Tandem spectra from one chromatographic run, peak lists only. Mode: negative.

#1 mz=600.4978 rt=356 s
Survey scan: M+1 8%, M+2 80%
strong (>30%): 126.9054 250.7492 252.7523 266.8312 268.8278 270.8243 274.7546 276.7512 346.7420 348.7401

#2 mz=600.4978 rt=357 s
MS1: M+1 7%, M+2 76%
strong (>30%): 112.9881 126.9052 250.7539 252.7502 267.8160 268.8290 270.8235 346.7387 348.7373

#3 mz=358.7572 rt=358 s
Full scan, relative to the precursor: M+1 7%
strong (>30%): 358.7541

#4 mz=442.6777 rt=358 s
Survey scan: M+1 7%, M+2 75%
strong (>30%): 126.9053 294.9098 334.8969

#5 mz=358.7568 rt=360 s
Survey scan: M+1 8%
strong (>30%): 126.9047 200.9155

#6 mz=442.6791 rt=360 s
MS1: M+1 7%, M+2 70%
strong (>30%): 126.9055

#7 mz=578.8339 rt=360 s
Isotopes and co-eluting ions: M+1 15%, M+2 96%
strong (>30%): 282.8435 354.8289
medium (5-30%): 126.9050 126.9210 186.9039 194.9926 230.8943 250.7515 284.8402 296.8246 326.8346 352.8318 355.8340 356.8259

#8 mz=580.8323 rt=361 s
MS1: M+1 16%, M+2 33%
strong (>30%): 282.8443 296.8207 354.8294 356.8245
medium (5-30%): 126.9049 127.0028 144.9108 260.8807 284.8386 298.8164 326.8311 352.8321 355.8310 425.1219

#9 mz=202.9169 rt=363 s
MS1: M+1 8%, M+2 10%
strong (>30%): 139.9126

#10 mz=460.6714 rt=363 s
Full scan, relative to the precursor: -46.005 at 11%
strong (>30%): 126.9036

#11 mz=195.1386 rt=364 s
strong (>30%): 179.0094

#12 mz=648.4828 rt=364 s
strong (>30%): 126.9052 250.7534 252.7505 314.8156 316.8144 394.7231 396.7225
medium (5-30%): 254.7477

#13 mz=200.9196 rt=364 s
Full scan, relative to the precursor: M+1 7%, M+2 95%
strong (>30%): 156.9240

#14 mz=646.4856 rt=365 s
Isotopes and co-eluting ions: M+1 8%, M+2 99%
strong (>30%): 126.9047 250.7529 252.7524 314.8180 316.8141 392.7239 394.7222
medium (5-30%): 116.9246 120.9925 254.7509 372.0335 378.7274 396.7234 488.6516

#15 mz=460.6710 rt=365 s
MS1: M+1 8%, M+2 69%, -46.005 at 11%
strong (>30%): 294.9047

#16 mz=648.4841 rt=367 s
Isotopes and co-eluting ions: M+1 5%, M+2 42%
strong (>30%): 126.9055 250.7525 252.7517 314.8169 316.8149 394.7226 396.7214
medium (5-30%): 120.9928 286.7415 322.7354 378.7300 380.7329 392.7254

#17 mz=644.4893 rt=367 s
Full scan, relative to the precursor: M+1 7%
strong (>30%): 126.9054 248.7544 250.7530 314.8159 392.7243 394.7272
medium (5-30%): 266.8289 320.7428 376.7293

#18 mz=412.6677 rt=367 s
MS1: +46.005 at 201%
strong (>30%): 126.9055

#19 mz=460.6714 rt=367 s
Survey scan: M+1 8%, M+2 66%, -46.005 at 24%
strong (>30%): 126.9062 436.1427

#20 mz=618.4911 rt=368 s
strong (>30%): 126.9045
medium (5-30%): 284.7425 286.7377 288.7352 486.8333

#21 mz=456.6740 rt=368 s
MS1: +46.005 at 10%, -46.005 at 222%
strong (>30%): 165.1270

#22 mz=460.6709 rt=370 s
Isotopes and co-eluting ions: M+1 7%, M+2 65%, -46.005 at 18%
strong (>30%): 294.9019

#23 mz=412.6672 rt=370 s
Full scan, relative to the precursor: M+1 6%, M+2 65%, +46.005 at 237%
strong (>30%): 352.0666

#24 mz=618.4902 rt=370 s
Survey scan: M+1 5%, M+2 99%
strong (>30%): 126.9043
medium (5-30%): 284.7433 286.7436 330.7391 330.7490 332.7423 412.6691

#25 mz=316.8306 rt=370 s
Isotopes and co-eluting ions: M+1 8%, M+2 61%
strong (>30%): 126.9062

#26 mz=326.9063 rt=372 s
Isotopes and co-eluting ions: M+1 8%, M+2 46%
strong (>30%): 118.9153

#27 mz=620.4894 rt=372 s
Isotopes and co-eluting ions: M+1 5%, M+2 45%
strong (>30%): 126.9052 250.7511 252.7498 298.7399
medium (5-30%): 182.8252 228.8112 254.7485 286.7383 300.7321 300.7426 368.8184

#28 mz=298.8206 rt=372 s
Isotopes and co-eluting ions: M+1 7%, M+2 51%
strong (>30%): 239.0779

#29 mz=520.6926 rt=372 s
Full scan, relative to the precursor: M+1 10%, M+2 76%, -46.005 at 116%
strong (>30%): 126.9047
medium (5-30%): 165.8119 270.8224 316.8316 366.7220 368.7221

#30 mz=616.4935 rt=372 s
strong (>30%): 126.9050 250.7550 296.7418
medium (5-30%): 248.7567 252.7513 298.7403 330.7427 371.8147 439.0545

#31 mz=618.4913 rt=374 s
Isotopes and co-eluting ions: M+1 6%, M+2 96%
strong (>30%): 126.9051 250.7543 252.7512 296.7419 298.7385 300.7363
medium (5-30%): 240.8311 248.7553 254.7501 286.7411 318.7445 330.7416 366.7236 495.2411

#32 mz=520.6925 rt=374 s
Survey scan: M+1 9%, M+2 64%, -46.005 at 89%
strong (>30%): 126.9029 252.8334 284.8054 388.8177

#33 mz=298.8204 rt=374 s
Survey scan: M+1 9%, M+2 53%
strong (>30%): 223.0308

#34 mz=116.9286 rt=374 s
strong (>30%): 100.9262 116.9251

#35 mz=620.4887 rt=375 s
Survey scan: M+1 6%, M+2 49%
strong (>30%): 126.9054 250.7542 252.7516 296.7410 298.7404 300.7379
medium (5-30%): 238.8353 240.8337 254.7504 299.7404 318.7408 320.7411 322.7420 620.4869

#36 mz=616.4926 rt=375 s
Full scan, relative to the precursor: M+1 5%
strong (>30%): 126.9052 248.7585 250.7531 296.7433 298.7386
medium (5-30%): 252.7513 316.7358 316.7466 318.7473 320.7437

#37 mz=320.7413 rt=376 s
strong (>30%): 126.9061

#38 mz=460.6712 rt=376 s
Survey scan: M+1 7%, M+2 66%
strong (>30%): 126.9051

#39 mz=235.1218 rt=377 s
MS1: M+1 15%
strong (>30%): 177.0914 207.1379 218.0947

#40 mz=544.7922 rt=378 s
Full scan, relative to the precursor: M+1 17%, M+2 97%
strong (>30%): 126.9049 282.7099 364.8536

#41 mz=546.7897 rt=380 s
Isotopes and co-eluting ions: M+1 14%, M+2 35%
strong (>30%): 126.9047

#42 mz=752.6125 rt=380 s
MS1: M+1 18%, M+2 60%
strong (>30%): 126.9048 464.8648 544.7898
medium (5-30%): 384.9588 386.9536 462.8636 463.8630 465.8690 466.8665 546.7890 547.7872 548.7867
weak (<5%): 432.8329 464.9136

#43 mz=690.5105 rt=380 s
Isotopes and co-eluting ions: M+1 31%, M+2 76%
strong (>30%): 126.9051 252.7549 422.7185 688.5114 690.5131
medium (5-30%): 342.8140 386.0257 421.7321

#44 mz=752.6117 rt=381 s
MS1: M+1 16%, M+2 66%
strong (>30%): 126.9049 464.8633 546.7871
medium (5-30%): 182.8231 384.9553 386.9540 462.8683 463.8717 465.8707 466.8651 544.7952
weak (<5%): 542.7961 545.7988 547.7932

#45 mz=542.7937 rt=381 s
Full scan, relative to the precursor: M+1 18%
strong (>30%): 126.9043

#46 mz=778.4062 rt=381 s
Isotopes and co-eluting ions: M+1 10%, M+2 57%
strong (>30%): 126.9046 214.8988 216.8974 276.7945 336.8165 398.7335 414.7267 444.7321 477.6580 479.6550 481.6516 600.5514 776.4257 778.4115

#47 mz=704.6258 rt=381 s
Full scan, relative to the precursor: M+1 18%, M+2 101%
strong (>30%): 126.9057 462.8669 464.8606 466.8609 544.7921 546.7889
medium (5-30%): 370.9232 384.9563 386.9488 463.8731 465.8672

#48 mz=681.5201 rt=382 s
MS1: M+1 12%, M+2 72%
strong (>30%): 126.9057

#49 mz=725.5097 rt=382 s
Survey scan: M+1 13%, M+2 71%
strong (>30%): 126.9047 241.9258 317.8408 319.8388 519.6703
medium (5-30%): 239.9101 321.8437 363.8297 403.7612 599.5932

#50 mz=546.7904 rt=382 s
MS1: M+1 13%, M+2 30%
strong (>30%): 126.9048
medium (5-30%): 271.0199

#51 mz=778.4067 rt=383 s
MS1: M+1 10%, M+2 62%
strong (>30%): 116.9265 126.9047 214.9012 216.8955 240.8992 346.8148 400.7315 454.7239 524.6450 526.6459 743.8765 778.4038
medium (5-30%): 194.9123 398.7278

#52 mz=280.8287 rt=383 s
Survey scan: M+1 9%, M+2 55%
strong (>30%): 156.9355

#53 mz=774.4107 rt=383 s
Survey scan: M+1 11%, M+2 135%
strong (>30%): 126.9048 214.8990 774.4108
medium (5-30%): 174.9019 240.9366 394.7376 398.7432 414.7263 442.7147 522.6271 522.6465 598.5591 614.5590

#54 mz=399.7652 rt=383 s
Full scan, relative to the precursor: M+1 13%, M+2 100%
strong (>30%): 126.9042 188.9391 236.8725 250.9332 294.9064

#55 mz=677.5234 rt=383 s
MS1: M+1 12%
strong (>30%): 126.9060 319.8380

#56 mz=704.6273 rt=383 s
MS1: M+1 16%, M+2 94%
strong (>30%): 126.9075 384.9556 462.8698 464.8661 544.7996 546.7897
medium (5-30%): 463.8698 465.8731 466.8644 467.7180

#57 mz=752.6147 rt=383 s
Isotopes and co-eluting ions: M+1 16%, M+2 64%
strong (>30%): 126.9053 464.8640 546.7927
medium (5-30%): 259.8889 384.9522 386.9545 437.7590 462.8632 463.8757 465.8661 466.8663 544.7956

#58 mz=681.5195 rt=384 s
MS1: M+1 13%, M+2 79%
strong (>30%): 126.9041

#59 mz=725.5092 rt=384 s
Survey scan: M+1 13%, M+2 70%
strong (>30%): 239.9343 241.9268 283.9217 291.8434 317.8430 319.8406 320.8495 321.8411 322.8406 441.7625 519.6718

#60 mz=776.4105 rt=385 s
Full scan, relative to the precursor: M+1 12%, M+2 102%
strong (>30%): 126.9060 376.7325 398.7345 400.7366 479.6517 774.3998 776.4091

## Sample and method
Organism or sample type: Asparagopsis taxiformis
Acquired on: Bruker timsTOF
Time: Fall
Material: gametophyte thalli
Sampling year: 2022
This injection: chromatography: Reversed phase; Phenomenex Kinetex C18 (50 x 2.1mm,1.7um); sample source: sample
Data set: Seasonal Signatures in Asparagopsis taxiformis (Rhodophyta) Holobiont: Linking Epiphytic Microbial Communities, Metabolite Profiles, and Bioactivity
